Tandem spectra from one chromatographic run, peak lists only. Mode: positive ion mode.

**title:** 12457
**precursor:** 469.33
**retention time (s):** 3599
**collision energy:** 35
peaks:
{387.416, 7}
{409.379, 5}
{423.305, 10}
{433.391, 14}
{439.328, 5}
{451.411, 100}

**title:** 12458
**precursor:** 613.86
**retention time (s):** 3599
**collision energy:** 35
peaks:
{361.295, 15}
{369.338, 21}
{397.066, 8}
{412.893, 22}
{427.189, 11}
{433.396, 73}
{450.953, 10}
{470.322, 20}
{484.227, 12}
{490.137, 32}
{494.087, 9}
{498.120, 21}
{513.132, 19}
{520.369, 14}
{524.126, 33}
{531.431, 22}
{541.492, 11}
{552.263, 16}
{567.128, 34}
{582.012, 12}
{595.426, 100}
{596.247, 38}

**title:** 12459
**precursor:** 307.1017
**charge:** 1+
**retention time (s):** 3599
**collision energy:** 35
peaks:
{126.985, 21}
{145.057, 20}
{207.088, 9}
{210.857, 7}
{229.077, 8}
{240.963, 15}
{247.113, 5}
{248.996, 5}
{261.075, 7}
{269.905, 9}
{271.127, 12}
{289.163, 100}

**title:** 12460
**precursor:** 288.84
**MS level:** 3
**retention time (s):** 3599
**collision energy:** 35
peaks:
{228.893, 46}
{231.184, 24}
{235.128, 28}
{260.842, 100}
{271.107, 71}

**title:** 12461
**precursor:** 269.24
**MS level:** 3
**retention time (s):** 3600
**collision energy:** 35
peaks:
{150.298, 4}
{212.085, 37}
{213.198, 100}
{253.268, 5}

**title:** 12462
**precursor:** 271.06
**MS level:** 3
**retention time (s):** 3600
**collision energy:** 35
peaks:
{150.714, 26}
{183.166, 60}
{192.769, 58}
{252.992, 100}

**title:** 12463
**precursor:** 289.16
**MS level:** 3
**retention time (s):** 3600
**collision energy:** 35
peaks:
{85.121, 9}
{144.912, 25}
{211.243, 12}
{214.928, 8}
{229.045, 14}
{243.149, 99}
{247.352, 9}
{252.798, 27}
{271.246, 100}
{279.600, 25}

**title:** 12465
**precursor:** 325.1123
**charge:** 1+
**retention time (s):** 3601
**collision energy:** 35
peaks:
{162.896, 10}
{212.214, 4}
{253.097, 4}
{258.879, 8}
{268.136, 98}
{269.204, 54}
{271.000, 26}
{288.848, 100}
{307.176, 23}

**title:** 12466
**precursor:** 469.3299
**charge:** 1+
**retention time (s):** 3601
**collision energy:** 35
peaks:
{262.948, 7}
{277.152, 6}
{309.222, 7}
{313.365, 7}
{325.232, 8}
{378.701, 10}
{407.334, 4}
{409.273, 12}
{411.250, 5}
{422.942, 5}
{424.957, 10}
{432.836, 30}
{439.336, 5}
{451.331, 100}
{452.316, 13}

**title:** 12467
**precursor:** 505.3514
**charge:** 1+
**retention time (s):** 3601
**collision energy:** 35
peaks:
{207.228, 5}
{343.278, 12}
{385.022, 5}
{405.731, 6}
{407.288, 8}
{411.365, 12}
{413.037, 6}
{415.241, 4}
{439.392, 7}
{451.377, 49}
{457.272, 8}
{460.884, 5}
{469.328, 100}
{470.703, 5}
{487.203, 36}

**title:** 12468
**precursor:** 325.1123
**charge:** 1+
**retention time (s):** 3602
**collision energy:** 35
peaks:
{156.104, 6}
{163.888, 14}
{206.180, 8}
{212.157, 9}
{213.038, 11}
{215.144, 10}
{216.125, 6}
{227.760, 10}
{232.858, 8}
{236.029, 9}
{241.277, 6}
{247.923, 6}
{254.032, 9}
{260.175, 5}
{268.258, 16}
{269.209, 100}
{270.254, 28}
{272.044, 19}
{289.214, 33}
{289.970, 83}
{308.199, 48}
{309.073, 7}

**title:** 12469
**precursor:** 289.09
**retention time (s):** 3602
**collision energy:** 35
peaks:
{108.912, 11}
{117.082, 7}
{126.927, 61}
{144.869, 9}
{163.067, 12}
{167.082, 5}
{186.868, 9}
{192.987, 9}
{199.120, 6}
{200.046, 11}
{211.091, 27}
{226.103, 8}
{229.052, 13}
{235.091, 21}
{241.053, 7}
{242.926, 16}
{252.995, 63}
{259.058, 7}
{265.286, 9}
{271.101, 100}
{274.186, 4}
{280.153, 18}

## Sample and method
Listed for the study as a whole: food metagenome, blank sample
MS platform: LTQ-FT (Thermo Fisher Scientific)
Sample: organism: food metagenome; food: Honey
Data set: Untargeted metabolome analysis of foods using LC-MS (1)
